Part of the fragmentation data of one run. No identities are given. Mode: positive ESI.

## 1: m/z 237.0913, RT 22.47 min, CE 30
[97.008, 409];[106.993, 545];[111.985, 102];[125.003, 999];[134.987, 400];[149.024, 186];[152.998, 841];[167.050, 223]
[177.034, 158];[195.044, 126]

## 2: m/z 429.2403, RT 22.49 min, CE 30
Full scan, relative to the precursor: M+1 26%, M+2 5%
[58.512, 278];[65.692, 262];[88.867, 340];[89.503, 292];[91.592, 999];[98.524, 299];[212.070, 322]

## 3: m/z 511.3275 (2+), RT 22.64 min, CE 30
[80.055, 144];[87.045, 143];[89.061, 999];[91.595, 233];[102.068, 171];[105.832, 87];[133.086, 878];[155.099, 102]
[177.113, 297];[440.258, 89]

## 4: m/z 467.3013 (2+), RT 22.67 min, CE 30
[73.029, 84];[80.055, 83];[87.045, 147];[89.061, 999];[102.068, 102];[124.081, 91];[133.086, 746];[155.099, 66]
[177.112, 254];[199.126, 73]

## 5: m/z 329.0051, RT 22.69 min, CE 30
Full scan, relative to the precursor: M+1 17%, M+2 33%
[98.985, 999];[131.903, 23];[159.042, 90];[161.886, 23];[174.993, 86];[176.989, 49];[180.907, 23];[184.970, 192]
[227.017, 61]

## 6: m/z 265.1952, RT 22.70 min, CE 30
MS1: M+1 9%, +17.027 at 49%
[78.998, 124];[84.961, 676];[87.045, 105];[97.008, 999];[102.971, 115];[127.073, 521];[139.056, 236];[139.073, 655]
[145.018, 139];[163.029, 421]

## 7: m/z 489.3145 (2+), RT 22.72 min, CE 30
[73.029, 102];[80.055, 77];[87.045, 128];[89.061, 999];[91.589, 78];[102.068, 220];[124.081, 98];[133.086, 827]
[177.113, 304];[221.139, 98]

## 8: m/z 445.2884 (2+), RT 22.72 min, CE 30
[73.029, 98];[87.045, 103];[89.061, 999];[91.590, 78];[91.596, 80];[102.068, 124];[124.081, 76];[133.086, 751]
[149.117, 75];[177.113, 181]

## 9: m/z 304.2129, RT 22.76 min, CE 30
[69.071, 289];[71.050, 21];[111.117, 999];[112.121, 81];[199.170, 67]

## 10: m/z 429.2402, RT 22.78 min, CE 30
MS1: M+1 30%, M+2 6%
[87.090, 885];[168.883, 883];[226.107, 867];[351.125, 999]

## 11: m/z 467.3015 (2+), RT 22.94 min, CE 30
[73.029, 110];[80.055, 99];[87.045, 161];[89.060, 999];[102.068, 114];[124.081, 103];[133.086, 823];[149.118, 76]
[155.100, 98];[177.112, 287]

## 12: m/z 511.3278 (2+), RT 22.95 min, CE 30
[73.029, 148];[87.045, 178];[89.060, 999];[91.594, 279];[124.081, 107];[133.086, 912];[177.112, 344];[221.139, 87]
[338.805, 92];[790.631, 93]

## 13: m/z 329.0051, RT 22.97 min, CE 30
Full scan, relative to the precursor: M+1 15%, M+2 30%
[90.977, 31];[98.985, 999];[116.995, 22];[159.042, 65];[174.993, 59];[176.989, 44];[184.970, 193];[227.016, 33]

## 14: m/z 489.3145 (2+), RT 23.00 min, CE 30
[73.029, 109];[80.055, 75];[87.045, 122];[89.061, 999];[91.594, 136];[102.068, 175];[124.081, 73];[133.086, 825]
[149.118, 72];[177.112, 304]

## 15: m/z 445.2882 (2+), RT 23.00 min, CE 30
[80.055, 109];[87.045, 110];[89.060, 999];[91.593, 136];[102.068, 109];[124.081, 93];[133.086, 760];[149.119, 92]
[155.099, 96];[177.112, 284]

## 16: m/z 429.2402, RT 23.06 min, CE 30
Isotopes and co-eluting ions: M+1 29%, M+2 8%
[90.977, 999];[110.997, 758];[141.119, 781];[266.823, 961];[267.778, 905];[388.201, 990]

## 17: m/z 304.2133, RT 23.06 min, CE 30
[69.071, 302];[111.117, 999];[112.121, 78];[199.169, 67]

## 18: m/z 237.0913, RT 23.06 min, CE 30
[97.008, 358];[106.993, 528];[125.003, 999];[130.979, 94];[134.987, 389];[149.024, 162];[152.998, 822];[167.050, 236]
[177.034, 120];[195.045, 124]

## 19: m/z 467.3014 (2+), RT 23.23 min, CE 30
[73.029, 95];[80.055, 92];[87.045, 137];[89.061, 999];[91.595, 87];[102.069, 97];[124.081, 90];[133.086, 880]
[155.100, 90];[177.112, 282]

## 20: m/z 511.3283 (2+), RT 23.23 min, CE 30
[73.029, 144];[87.045, 91];[89.061, 999];[91.591, 247];[102.068, 143];[133.086, 745];[177.113, 301];[361.162, 79]
[649.365, 74];[862.843, 81]

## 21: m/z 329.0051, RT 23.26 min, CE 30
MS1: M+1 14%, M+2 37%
[90.977, 36];[98.985, 999];[134.912, 26];[159.042, 76];[174.993, 81];[176.990, 33];[184.970, 231];[227.017, 42]
[264.876, 38];[276.797, 26]

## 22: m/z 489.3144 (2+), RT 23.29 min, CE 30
[73.029, 121];[80.055, 109];[87.045, 185];[89.061, 999];[91.591, 90];[102.068, 144];[124.081, 99];[133.086, 777]
[155.099, 107];[177.112, 387]

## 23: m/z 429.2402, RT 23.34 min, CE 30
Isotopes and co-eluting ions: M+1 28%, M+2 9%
[51.477, 221];[57.037, 204];[91.593, 999];[169.533, 246];[194.740, 283];[201.404, 281];[201.423, 243];[427.671, 281]

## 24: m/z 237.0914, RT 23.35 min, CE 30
[97.008, 366];[106.993, 505];[111.985, 116];[125.003, 999];[134.987, 358];[149.024, 174];[152.998, 749];[167.050, 184]
[177.034, 118];[179.143, 123]

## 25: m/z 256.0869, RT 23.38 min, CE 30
[128.950, 999];[130.979, 446];[131.974, 402];[145.966, 371];[146.961, 779];[163.075, 461];[163.977, 700];[174.021, 791]
[203.180, 461];[239.149, 388]

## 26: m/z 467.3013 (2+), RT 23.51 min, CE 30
[73.029, 80];[80.055, 103];[87.045, 127];[89.061, 999];[91.595, 80];[102.068, 157];[133.086, 953];[149.118, 86]
[155.100, 107];[177.112, 339]

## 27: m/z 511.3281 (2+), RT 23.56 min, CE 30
[87.045, 140];[89.060, 999];[91.590, 199];[91.596, 126];[111.074, 71];[133.086, 626];[177.113, 263];[199.125, 120]
[397.641, 82];[403.739, 80]

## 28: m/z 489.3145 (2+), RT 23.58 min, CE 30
[73.029, 96];[80.055, 179];[87.045, 129];[89.061, 943];[91.592, 151];[124.081, 141];[131.071, 81];[133.086, 999]
[155.100, 81];[177.112, 360]

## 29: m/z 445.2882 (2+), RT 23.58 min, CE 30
[73.029, 72];[80.055, 104];[87.045, 120];[89.061, 999];[91.591, 74];[91.596, 68];[102.068, 105];[124.081, 89]
[133.086, 662];[177.113, 229]

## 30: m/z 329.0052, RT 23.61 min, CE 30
[80.949, 26];[90.978, 51];[98.985, 999];[159.042, 71];[174.992, 74];[176.990, 46];[184.969, 246];[214.260, 28]
[227.017, 54];[264.873, 40]

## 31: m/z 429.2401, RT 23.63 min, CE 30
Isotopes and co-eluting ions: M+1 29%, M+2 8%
[54.768, 238];[69.232, 297];[85.627, 307];[90.978, 385];[91.592, 999];[95.604, 294];[274.738, 333];[301.527, 301]
[378.552, 350]

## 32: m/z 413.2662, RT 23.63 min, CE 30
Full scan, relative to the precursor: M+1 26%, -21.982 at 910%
[90.977, 628];[199.034, 351];[251.004, 843];[269.014, 999];[301.140, 579];[302.882, 324];[330.216, 376];[349.101, 321]
[401.076, 403];[413.268, 969]

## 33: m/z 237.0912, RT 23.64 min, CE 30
[97.008, 377];[106.993, 534];[125.003, 999];[134.987, 318];[149.024, 206];[152.998, 789];[167.050, 202];[174.023, 113]
[177.034, 127];[179.144, 113]

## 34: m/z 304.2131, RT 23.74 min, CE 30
[69.071, 289];[111.117, 999];[112.121, 77];[199.170, 69]

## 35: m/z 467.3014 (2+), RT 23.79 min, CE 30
[73.029, 78];[80.055, 88];[87.045, 128];[89.061, 999];[102.068, 124];[124.081, 82];[133.086, 668];[149.118, 82]
[155.099, 85];[177.113, 283]

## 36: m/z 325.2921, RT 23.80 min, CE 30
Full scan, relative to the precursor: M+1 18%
[75.027, 396];[93.038, 856];[135.004, 208];[147.824, 149];[191.051, 152];[268.946, 147];[284.296, 312];[297.261, 240]
[315.272, 315];[325.292, 999]

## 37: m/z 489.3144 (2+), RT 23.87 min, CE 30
[73.029, 71];[80.055, 127];[87.045, 129];[89.061, 999];[91.593, 138];[102.068, 137];[133.086, 721];[149.117, 74]
[155.099, 78];[177.113, 272]

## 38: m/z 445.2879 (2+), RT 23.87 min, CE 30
[73.029, 93];[80.055, 89];[87.045, 110];[89.061, 999];[102.068, 163];[124.081, 92];[133.086, 702];[149.117, 65]
[155.099, 83];[177.113, 217]

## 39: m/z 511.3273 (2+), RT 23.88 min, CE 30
[80.055, 200];[87.045, 110];[89.060, 999];[91.593, 284];[102.068, 109];[133.086, 834];[177.113, 247];[178.115, 98]
[261.909, 84];[781.896, 82]

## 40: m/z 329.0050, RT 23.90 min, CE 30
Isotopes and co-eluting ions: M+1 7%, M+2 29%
[90.977, 40];[98.985, 999];[159.042, 78];[174.992, 80];[176.988, 31];[184.969, 271];[187.887, 27];[227.017, 38]
[246.976, 28];[315.143, 25]

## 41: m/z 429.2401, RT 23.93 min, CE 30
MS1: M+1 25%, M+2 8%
[90.977, 999];[116.011, 461];[206.260, 472];[272.152, 471];[422.882, 555]

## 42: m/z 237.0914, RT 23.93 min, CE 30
[97.008, 263];[106.993, 480];[111.985, 135];[125.003, 999];[134.987, 315];[149.024, 166];[152.998, 704];[167.050, 210]
[177.034, 122];[179.143, 104]

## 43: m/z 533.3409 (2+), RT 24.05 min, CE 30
[89.061, 724];[91.592, 722];[133.086, 473];[177.114, 179];[196.635, 174];[215.920, 175];[361.156, 594];[417.219, 999]
[418.223, 190];[473.282, 513]

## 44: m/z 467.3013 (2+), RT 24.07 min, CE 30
[73.029, 132];[80.055, 146];[87.045, 154];[89.061, 999];[91.593, 132];[102.068, 178];[124.081, 110];[133.086, 862]
[134.090, 62];[177.112, 328]

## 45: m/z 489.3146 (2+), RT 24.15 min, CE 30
[73.029, 106];[80.055, 104];[87.045, 147];[89.061, 999];[91.591, 108];[133.086, 827];[177.112, 247];[361.157, 109]
[417.219, 151];[473.281, 194]

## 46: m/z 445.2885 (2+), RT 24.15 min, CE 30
[73.029, 95];[80.055, 111];[87.045, 142];[89.061, 999];[91.594, 138];[102.068, 158];[124.081, 87];[133.086, 812]
[149.118, 108];[177.113, 302]

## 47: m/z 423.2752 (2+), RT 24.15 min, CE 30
[87.045, 166];[89.060, 999];[91.590, 219];[91.596, 210];[102.068, 130];[133.086, 776];[155.099, 210];[177.112, 241]
[707.942, 129];[709.720, 130]

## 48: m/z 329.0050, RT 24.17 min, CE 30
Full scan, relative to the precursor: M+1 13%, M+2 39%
[90.977, 47];[98.985, 999];[122.924, 20];[159.042, 60];[174.992, 90];[176.990, 48];[184.970, 234];[225.883, 23]
[227.017, 46];[261.889, 29]

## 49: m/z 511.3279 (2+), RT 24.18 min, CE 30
[87.045, 160];[89.061, 999];[89.570, 92];[91.591, 116];[102.068, 129];[124.081, 118];[133.086, 837];[177.113, 270]
[202.438, 91];[672.133, 109]

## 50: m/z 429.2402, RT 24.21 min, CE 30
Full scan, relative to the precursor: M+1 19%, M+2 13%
[88.936, 950];[90.977, 999];[138.827, 870];[322.338, 984];[393.834, 929]

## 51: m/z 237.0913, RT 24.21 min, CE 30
[97.008, 347];[106.993, 504];[125.003, 999];[134.987, 306];[149.024, 169];[152.998, 823];[167.050, 208];[177.034, 147]
[179.143, 127];[195.045, 130]

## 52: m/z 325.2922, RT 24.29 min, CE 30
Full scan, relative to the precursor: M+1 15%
[75.027, 355];[93.037, 897];[115.058, 167];[119.129, 173];[135.003, 215];[282.018, 147];[284.294, 222];[315.271, 184]
[325.292, 999]

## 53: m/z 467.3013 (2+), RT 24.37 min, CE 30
[73.029, 128];[80.055, 98];[87.045, 108];[89.061, 999];[91.591, 67];[102.068, 120];[124.081, 94];[133.086, 836]
[149.118, 58];[177.113, 339]

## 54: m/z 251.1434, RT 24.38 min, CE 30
[59.050, 511];[78.998, 84];[80.949, 66];[97.008, 389];[101.060, 111];[101.097, 69];[106.993, 369];[125.003, 999]
[149.024, 72];[167.054, 195]

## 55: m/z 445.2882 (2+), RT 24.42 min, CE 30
[80.055, 95];[87.045, 112];[89.061, 999];[91.593, 201];[102.068, 141];[124.081, 157];[133.086, 808];[149.118, 95]
[155.099, 126];[177.112, 352]

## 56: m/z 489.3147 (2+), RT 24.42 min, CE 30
[80.055, 157];[87.045, 156];[89.061, 999];[90.064, 80];[91.591, 170];[102.068, 131];[124.081, 99];[133.086, 691]
[155.100, 103];[177.112, 297]

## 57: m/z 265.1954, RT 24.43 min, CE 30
[78.998, 106];[84.960, 654];[90.977, 105];[97.008, 999];[127.073, 567];[139.056, 203];[139.073, 512];[145.017, 134]
[163.028, 376];[181.038, 106]

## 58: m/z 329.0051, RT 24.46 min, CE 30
[90.977, 60];[98.985, 999];[114.894, 23];[159.043, 72];[174.993, 82];[176.990, 30];[184.969, 252];[227.017, 48]
[227.802, 27]

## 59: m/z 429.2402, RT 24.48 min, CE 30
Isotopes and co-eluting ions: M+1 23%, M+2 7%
[67.930, 410];[90.977, 999];[137.047, 501];[343.733, 600];[352.250, 619]

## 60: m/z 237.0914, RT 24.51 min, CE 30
[97.008, 402];[106.993, 479];[125.003, 999];[134.987, 332];[149.024, 210];[152.998, 829];[167.050, 215];[177.034, 110]
[179.143, 121];[195.045, 139]

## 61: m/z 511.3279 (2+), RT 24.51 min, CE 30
[73.029, 97];[87.045, 129];[89.061, 999];[91.595, 91];[102.068, 83];[133.086, 682];[149.119, 83];[177.113, 233]
[340.066, 79];[702.241, 87]

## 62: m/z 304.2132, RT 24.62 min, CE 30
[69.071, 300];[71.050, 23];[111.117, 999];[112.121, 75];[199.170, 70]

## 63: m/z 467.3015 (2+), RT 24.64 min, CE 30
[73.029, 81];[80.055, 63];[87.045, 138];[89.061, 999];[102.068, 153];[124.081, 73];[133.086, 658];[149.118, 84]
[155.099, 95];[177.112, 253]

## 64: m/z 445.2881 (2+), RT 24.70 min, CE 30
[73.029, 110];[80.055, 100];[87.045, 124];[89.061, 999];[91.591, 113];[102.068, 96];[133.086, 857];[149.118, 80]
[155.099, 109];[177.112, 300]

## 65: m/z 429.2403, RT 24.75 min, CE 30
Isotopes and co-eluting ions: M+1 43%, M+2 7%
[55.981, 696];[90.977, 999];[93.067, 775];[235.997, 768]

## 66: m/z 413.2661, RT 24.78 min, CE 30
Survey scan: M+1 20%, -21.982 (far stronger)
[56.060, 375];[71.004, 437];[215.060, 470];[251.005, 618];[269.016, 999];[272.998, 552];[311.061, 744];[413.266, 956]

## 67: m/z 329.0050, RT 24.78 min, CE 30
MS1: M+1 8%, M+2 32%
[63.926, 25];[90.977, 53];[98.985, 999];[159.042, 96];[174.993, 69];[176.989, 33];[184.969, 225];[196.990, 24]
[227.017, 68];[265.877, 25]

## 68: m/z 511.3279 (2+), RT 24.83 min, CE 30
[73.029, 82];[80.055, 127];[87.045, 111];[89.061, 999];[91.592, 155];[102.068, 88];[133.086, 833];[177.113, 336]
[199.125, 74];[374.975, 78]

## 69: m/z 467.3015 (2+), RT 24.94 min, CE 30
[73.029, 100];[80.055, 116];[87.045, 133];[89.061, 999];[91.590, 61];[102.068, 114];[133.086, 725];[149.118, 84]
[177.113, 273];[221.139, 69]

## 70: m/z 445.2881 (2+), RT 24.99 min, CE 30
[80.056, 66];[87.045, 152];[89.061, 999];[91.592, 168];[102.068, 170];[124.081, 97];[133.086, 740];[155.099, 118]
[177.112, 283];[283.174, 69]

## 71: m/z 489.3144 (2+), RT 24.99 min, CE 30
[73.029, 114];[80.055, 72];[87.045, 182];[89.061, 999];[91.596, 76];[102.068, 129];[133.086, 792];[149.118, 95]
[155.099, 92];[177.112, 236]

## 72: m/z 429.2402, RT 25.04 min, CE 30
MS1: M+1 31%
[59.149, 413];[59.868, 399];[90.978, 603];[91.590, 887];[91.596, 999];[105.942, 414];[108.806, 444];[129.596, 436]
[138.279, 419];[233.451, 426]

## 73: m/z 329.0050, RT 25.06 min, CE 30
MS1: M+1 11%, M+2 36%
[90.977, 33];[98.985, 999];[159.042, 95];[160.903, 24];[160.917, 23];[174.992, 93];[176.990, 39];[184.970, 223]
[227.017, 55];[319.110, 29]

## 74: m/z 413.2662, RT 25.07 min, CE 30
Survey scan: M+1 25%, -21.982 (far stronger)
[90.977, 483];[251.004, 999];[269.014, 817];[311.060, 527];[327.214, 373];[413.264, 604]

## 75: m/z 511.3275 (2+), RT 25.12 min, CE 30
[80.055, 103];[87.045, 98];[89.061, 999];[91.595, 230];[124.081, 132];[133.086, 568];[177.113, 315];[221.139, 79]
[294.362, 73];[905.456, 73]

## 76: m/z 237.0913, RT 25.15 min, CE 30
[97.008, 306];[106.993, 469];[111.985, 111];[125.003, 999];[134.987, 327];[149.024, 144];[152.998, 687];[167.050, 163]
[177.035, 151];[195.045, 121]

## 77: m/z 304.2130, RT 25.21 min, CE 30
[69.071, 303];[111.117, 999];[112.121, 75];[199.170, 68]

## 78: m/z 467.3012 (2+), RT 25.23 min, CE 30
[73.029, 114];[80.055, 99];[87.045, 148];[89.061, 999];[102.068, 75];[124.081, 81];[133.086, 747];[149.118, 82]
[155.099, 85];[177.113, 294]

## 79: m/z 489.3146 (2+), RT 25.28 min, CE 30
[73.029, 118];[87.045, 184];[89.061, 999];[91.594, 142];[102.068, 108];[124.081, 135];[133.086, 821];[149.118, 86]
[155.099, 112];[177.112, 250]

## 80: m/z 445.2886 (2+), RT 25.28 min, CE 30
[73.029, 90];[80.055, 123];[87.045, 116];[89.061, 999];[91.591, 83];[102.068, 162];[124.081, 85];[131.071, 58]
[133.086, 792];[177.112, 265]

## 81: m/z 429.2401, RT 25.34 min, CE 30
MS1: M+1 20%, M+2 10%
[59.602, 423];[68.485, 476];[76.272, 481];[76.370, 469];[90.977, 525];[91.591, 999];[139.568, 491];[170.742, 485]
[218.777, 423];[327.081, 697]

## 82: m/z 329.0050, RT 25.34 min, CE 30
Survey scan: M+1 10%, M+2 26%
[90.977, 88];[98.985, 999];[159.042, 90];[174.993, 97];[176.990, 59];[182.980, 23];[184.970, 280];[227.016, 36]
[276.085, 24]

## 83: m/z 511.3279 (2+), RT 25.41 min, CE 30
[73.029, 97];[73.065, 106];[83.316, 101];[87.045, 181];[89.060, 999];[91.591, 280];[102.068, 126];[133.086, 812]
[155.100, 142];[177.113, 238]

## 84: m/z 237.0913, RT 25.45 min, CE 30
[97.008, 331];[106.993, 464];[125.003, 999];[134.987, 321];[149.024, 179];[152.998, 789];[167.049, 148];[177.034, 113]
[179.143, 118];[195.045, 136]

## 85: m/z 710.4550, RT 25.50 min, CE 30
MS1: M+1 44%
[57.071, 610];[60.945, 36];[147.081, 999];[148.084, 51];[203.144, 351];[227.106, 44];[258.941, 54];[452.362, 52]
[505.019, 51];[597.012, 55]

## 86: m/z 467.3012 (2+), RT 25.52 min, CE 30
[73.029, 83];[80.055, 98];[87.045, 108];[89.061, 999];[102.068, 126];[124.081, 93];[133.086, 842];[149.118, 87]
[155.099, 85];[177.113, 225]

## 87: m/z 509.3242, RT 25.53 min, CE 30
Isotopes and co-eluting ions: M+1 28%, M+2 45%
[68.899, 804];[86.976, 775];[123.950, 918];[220.071, 958];[238.804, 999]

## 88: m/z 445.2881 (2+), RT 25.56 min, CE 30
[73.029, 93];[80.055, 145];[87.045, 98];[89.061, 999];[102.068, 123];[107.071, 72];[124.081, 117];[133.086, 732]
[177.112, 367];[221.138, 79]

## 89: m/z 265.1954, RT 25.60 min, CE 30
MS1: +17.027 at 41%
[78.998, 177];[84.961, 899];[97.008, 999];[102.971, 184];[127.073, 764];[135.003, 137];[139.056, 226];[139.073, 606]
[145.018, 150];[163.028, 538]

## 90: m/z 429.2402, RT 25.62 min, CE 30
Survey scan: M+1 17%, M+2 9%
[90.977, 999];[188.803, 756];[219.155, 689];[236.006, 766]

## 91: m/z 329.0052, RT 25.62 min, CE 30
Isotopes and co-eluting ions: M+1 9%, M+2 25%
[57.071, 35];[80.948, 21];[90.978, 23];[98.985, 999];[159.042, 75];[174.993, 96];[176.989, 32];[184.970, 209]
[227.016, 55];[312.326, 29]

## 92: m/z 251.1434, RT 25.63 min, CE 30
[59.050, 565];[97.008, 323];[101.061, 105];[101.097, 105];[106.993, 419];[125.003, 999];[149.024, 108];[149.046, 91]
[167.054, 245];[209.101, 133]

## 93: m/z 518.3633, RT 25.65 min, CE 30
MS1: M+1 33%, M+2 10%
[90.949, 173];[90.977, 170];[181.083, 339];[182.153, 190];[223.050, 400];[339.198, 359];[357.209, 999];[358.213, 184]
[375.220, 255];[400.255, 177]

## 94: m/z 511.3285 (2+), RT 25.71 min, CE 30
[87.045, 170];[89.061, 999];[91.590, 185];[91.596, 220];[102.068, 152];[124.081, 198];[133.087, 757];[155.100, 118]
[177.113, 328];[182.840, 96]

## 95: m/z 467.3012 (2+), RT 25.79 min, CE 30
[73.029, 105];[80.055, 87];[87.045, 120];[89.061, 999];[91.596, 84];[102.068, 119];[133.086, 943];[155.100, 83]
[177.113, 253];[221.139, 96]

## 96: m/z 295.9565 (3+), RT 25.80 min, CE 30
[90.978, 999];[91.594, 284];[96.922, 177];[139.073, 217];[150.999, 149];[152.998, 147];[232.929, 318];[234.945, 195]
[250.941, 204];[299.064, 214]

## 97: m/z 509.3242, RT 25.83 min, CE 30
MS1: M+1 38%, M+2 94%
[60.433, 260];[79.437, 275];[91.591, 999];[121.605, 352];[122.934, 334];[149.022, 309];[208.507, 363];[329.984, 335]

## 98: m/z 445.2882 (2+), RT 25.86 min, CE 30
[73.029, 119];[80.055, 137];[87.045, 151];[89.061, 999];[91.596, 94];[102.069, 160];[124.081, 86];[133.087, 744]
[149.118, 89];[177.113, 199]

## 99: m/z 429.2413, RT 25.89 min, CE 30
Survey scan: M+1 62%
[58.065, 887];[64.001, 676];[104.073, 802];[123.956, 780];[317.902, 999]

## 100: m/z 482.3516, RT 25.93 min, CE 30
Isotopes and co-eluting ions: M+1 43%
[376.288, 396];[377.292, 109];[394.300, 999];[395.303, 310];[422.295, 764];[423.299, 211];[436.348, 126];[441.296, 155]
[454.353, 81];[482.350, 108]

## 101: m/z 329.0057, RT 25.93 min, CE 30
[80.949, 21];[90.977, 28];[98.985, 999];[159.043, 62];[174.993, 96];[176.990, 46];[184.970, 189];[220.934, 25]
[295.342, 26];[318.224, 30]

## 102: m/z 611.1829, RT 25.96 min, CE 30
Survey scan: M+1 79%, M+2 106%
[73.048, 436];[91.058, 999];[167.056, 359];[239.096, 665];[285.010, 695];[299.061, 561];[300.063, 427];[355.070, 874]
[356.068, 448];[357.068, 489]

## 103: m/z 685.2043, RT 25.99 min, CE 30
[63.239, 449];[67.007, 458];[91.590, 999];[91.596, 787];[106.534, 424];[110.452, 552];[134.426, 442];[192.453, 540]
[239.094, 474];[359.030, 708]

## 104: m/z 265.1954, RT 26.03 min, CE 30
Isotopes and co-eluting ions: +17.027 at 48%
[78.998, 171];[84.961, 885];[97.008, 999];[102.971, 136];[127.073, 628];[139.056, 251];[139.073, 650];[149.024, 122]
[163.028, 474];[205.075, 136]

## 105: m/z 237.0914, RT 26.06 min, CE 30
[97.008, 335];[106.993, 606];[111.985, 133];[125.003, 999];[130.979, 123];[134.987, 331];[149.024, 247];[152.998, 873]
[167.050, 233];[195.045, 147]

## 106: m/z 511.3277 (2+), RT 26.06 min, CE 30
[87.045, 110];[89.061, 999];[91.590, 165];[91.595, 193];[133.087, 698];[155.100, 102];[177.113, 331];[350.274, 90]
[446.419, 96];[863.084, 89]

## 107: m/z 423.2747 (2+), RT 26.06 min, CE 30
[89.061, 999];[91.595, 377];[102.069, 162];[133.086, 820];[149.118, 131];[177.112, 199];[330.302, 132];[334.750, 117]
[406.291, 113];[639.705, 140]

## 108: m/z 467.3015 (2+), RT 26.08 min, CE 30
[73.029, 104];[80.055, 115];[87.045, 112];[89.061, 999];[91.594, 70];[102.068, 109];[133.086, 718];[149.118, 85]
[155.100, 104];[177.113, 270]

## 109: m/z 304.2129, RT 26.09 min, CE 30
[69.071, 293];[111.117, 999];[112.121, 78];[199.170, 65]

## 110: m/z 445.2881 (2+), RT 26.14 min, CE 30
[73.029, 172];[80.055, 187];[87.045, 149];[89.061, 999];[90.064, 98];[102.068, 147];[124.081, 99];[133.086, 821]
[177.113, 272];[359.027, 124]

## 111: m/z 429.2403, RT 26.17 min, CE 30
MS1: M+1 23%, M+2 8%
[65.953, 623];[90.082, 618];[90.977, 999];[221.757, 732];[293.123, 681];[294.141, 805];[358.110, 721]

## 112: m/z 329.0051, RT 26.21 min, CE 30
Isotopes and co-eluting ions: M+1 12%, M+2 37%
[90.977, 25];[98.985, 999];[133.999, 24];[159.042, 59];[174.993, 68];[176.990, 57];[184.970, 197];[204.177, 20]
[227.018, 41]

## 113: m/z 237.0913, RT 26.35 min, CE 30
[97.008, 352];[106.993, 516];[125.003, 999];[134.987, 333];[149.024, 235];[152.998, 903];[167.050, 211];[177.034, 149]
[179.143, 102];[195.045, 162]

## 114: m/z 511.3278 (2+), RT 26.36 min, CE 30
[87.045, 171];[89.061, 999];[91.590, 99];[91.595, 192];[102.068, 190];[124.081, 160];[131.071, 93];[133.086, 810]
[155.100, 135];[177.112, 225]

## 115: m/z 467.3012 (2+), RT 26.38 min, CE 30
[73.029, 97];[80.055, 94];[87.045, 155];[89.061, 999];[91.595, 88];[102.068, 124];[124.081, 81];[133.086, 816]
[177.112, 294];[199.125, 87]

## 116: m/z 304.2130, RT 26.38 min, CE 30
[69.071, 307];[71.050, 21];[111.117, 999];[112.121, 78];[199.170, 67]

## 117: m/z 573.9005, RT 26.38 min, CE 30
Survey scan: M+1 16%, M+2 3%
[71.051, 653];[110.016, 835];[304.226, 799];[413.687, 944];[522.464, 999]

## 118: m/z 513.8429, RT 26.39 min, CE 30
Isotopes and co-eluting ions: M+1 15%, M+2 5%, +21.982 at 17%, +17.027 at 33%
[57.182, 203];[57.585, 175];[59.401, 164];[85.833, 242];[91.592, 999];[95.166, 230];[170.752, 237];[294.425, 220]

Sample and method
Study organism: Reticulitermes speratus
MS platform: Q Exactive
Sample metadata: isolate: SMC_MT552; organism: Reticulitermes speratus; tissue: Soldier midgut content
